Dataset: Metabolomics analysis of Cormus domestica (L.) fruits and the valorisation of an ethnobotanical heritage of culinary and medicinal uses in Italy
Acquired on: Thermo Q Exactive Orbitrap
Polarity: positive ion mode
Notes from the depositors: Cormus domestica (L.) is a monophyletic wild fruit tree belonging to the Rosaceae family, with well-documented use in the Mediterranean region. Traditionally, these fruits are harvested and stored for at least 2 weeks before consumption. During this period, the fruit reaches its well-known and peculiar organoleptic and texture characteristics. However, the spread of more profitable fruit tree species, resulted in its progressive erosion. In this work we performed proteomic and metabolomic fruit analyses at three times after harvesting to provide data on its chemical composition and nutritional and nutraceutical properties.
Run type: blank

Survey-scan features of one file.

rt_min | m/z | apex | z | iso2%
9.52 | 243.135 | 3.4e5 | - | -
9.53 | 310.201 | 1.4e6 | - | -
9.53 | 243.195 | 3.0e5 | - | -
9.53 | 141.958 | 1.4e6 | - | -
9.53 | 268.227 | 1.0e6 | - | -
9.53 | 296.258 | 6.1e5 | - | -
9.53 | 551.334 | 5.1e5 | - | -
9.53 | 233.190 | 4.4e5 | - | -
9.53 | 280.227 | 4.2e5 | - | -
9.53 | 257.211 | 4.2e5 | - | -
9.53 | 167.049 | 2.6e5 | - | -
9.54 | 191.179 | 1.3e6 | - | -
9.54 | 329.316 | 8.6e5 | - | -
9.54 | 96.962 | 6.1e5 | - | -
9.54 | 225.091 | 3.9e5 | - | -
9.54 | 310.274 | 3.7e5 | - | -
9.54 | 351.214 | 2.9e5 | - | -
9.54 | 177.163 | 4.2e5 | - | -
9.54 | 130.965 | 4.1e5 | - | -
9.54 | 195.174 | 3.7e5 | - | -
9.55 | 299.219 | 3.3e5 | - | -
9.55 | 110.008 | 2.6e5 | - | -
9.55 | 253.104 | 2.5e5 | - | -
9.55 | 141.958 | 1.3e6 | - | -
9.55 | 193.083 | 3.0e5 | - | -
9.55 | 204.969 | 2.9e5 | - | -
9.55 | 149.972 | 2.8e5 | - | -
9.56 | 339.250 | 5.7e5 | - | -
9.57 | 144.065 | 2.5e5 | - | -
9.57 | 152.008 | 2.9e5 | - | -
9.57 | 165.987 | 2.7e5 | - | -
9.57 | 307.188 | 2.5e5 | - | -
9.58 | 141.958 | 1.3e6 | - | -
9.58 | 337.177 | 4.1e5 | - | -
9.59 | 378.248 | 1.0e6 | - | -
9.59 | 318.242 | 5.9e5 | - | -
9.59 | 399.177 | 5.3e5 | - | -
9.59 | 315.195 | 5.1e5 | - | -
9.59 | 374.326 | 4.5e5 | - | -
9.59 | 420.295 | 3.8e5 | - | -
9.59 | 259.154 | 3.6e5 | - | -
9.59 | 406.279 | 2.6e5 | - | -
9.59 | 104.963 | 2.5e5 | - | -
9.60 | 332.258 | 5.3e5 | - | -
9.60 | 116.982 | 3.7e5 | - | -
9.60 | 271.190 | 3.6e5 | - | -
9.61 | 395.240 | 3.0e5 | - | -
9.61 | 167.013 | 2.7e5 | - | -
9.61 | 222.182 | 2.0e6 | 1 | -
9.62 | 285.242 | 9.7e5 | - | -
9.62 | 271.226 | 6.1e5 | - | -
9.63 | 293.208 | 2.1e6 | 1 | -
9.63 | 130.964 | 3.5e5 | - | -
9.63 | 249.157 | 2.7e5 | - | -
9.64 | 332.331 | 1.8e6 | 1 | -
9.64 | 305.208 | 3.4e5 | - | -
9.65 | 377.229 | 3.8e5 | - | -
9.65 | 381.225 | 2.9e5 | - | -
9.66 | 265.216 | 5.5e5 | - | -
9.66 | 287.198 | 1.5e6 | 1 | -
9.66 | 212.143 | 5.3e5 | - | -
9.66 | 159.016 | 3.0e5 | - | -
9.66 | 191.179 | 3.0e5 | - | -
9.66 | 297.204 | 2.8e5 | - | -
9.67 | 275.198 | 7.2e5 | - | -
9.67 | 421.232 | 5.9e5 | - | -
9.67 | 314.186 | 5.8e5 | - | -
9.68 | 399.250 | 2.8e5 | - | -
9.68 | 130.965 | 3.4e5 | - | -
9.68 | 265.252 | 2.6e5 | - | -
9.68 | 325.235 | 2.6e5 | - | -
9.69 | 279.230 | 5.0e5 | - | -
9.69 | 188.164 | 2.8e5 | - | -
9.70 | 303.169 | 7.9e5 | - | -
9.70 | 281.187 | 5.3e5 | - | -
9.70 | 82.945 | 2.9e5 | - | -
9.70 | 235.166 | 8.0e5 | - | -
9.70 | 225.182 | 4.9e5 | - | -
9.71 | 292.224 | 2.7e5 | - | -
9.71 | 169.086 | 2.6e5 | - | -
9.71 | 339.250 | 4.6e5 | - | -
9.72 | 141.958 | 1.3e6 | - | -
9.72 | 265.177 | 1.2e6 | - | -
9.72 | 425.287 | 7.8e5 | - | -
9.72 | 243.195 | 3.2e5 | - | -
9.73 | 98.959 | 4.2e5 | - | -
9.73 | 345.240 | 2.6e5 | - | -
9.73 | 214.216 | 4.4e5 | - | -
9.74 | 311.162 | 1.4e6 | - | -
9.74 | 107.049 | 5.5e5 | - | -
9.74 | 377.266 | 3.4e5 | - | -
9.74 | 411.093 | 2.9e5 | - | -
9.74 | 248.896 | 2.7e5 | - | -
9.75 | 310.237 | 1.3e6 | - | -
9.75 | 357.158 | 6.9e5 | - | -
9.75 | 363.175 | 3.6e5 | - | -
9.75 | 237.221 | 3.4e5 | - | -
9.75 | 292.198 | 2.7e5 | - | -
9.75 | 165.987 | 2.6e5 | - | -
9.76 | 231.159 | 2.2e6 | 1 | -
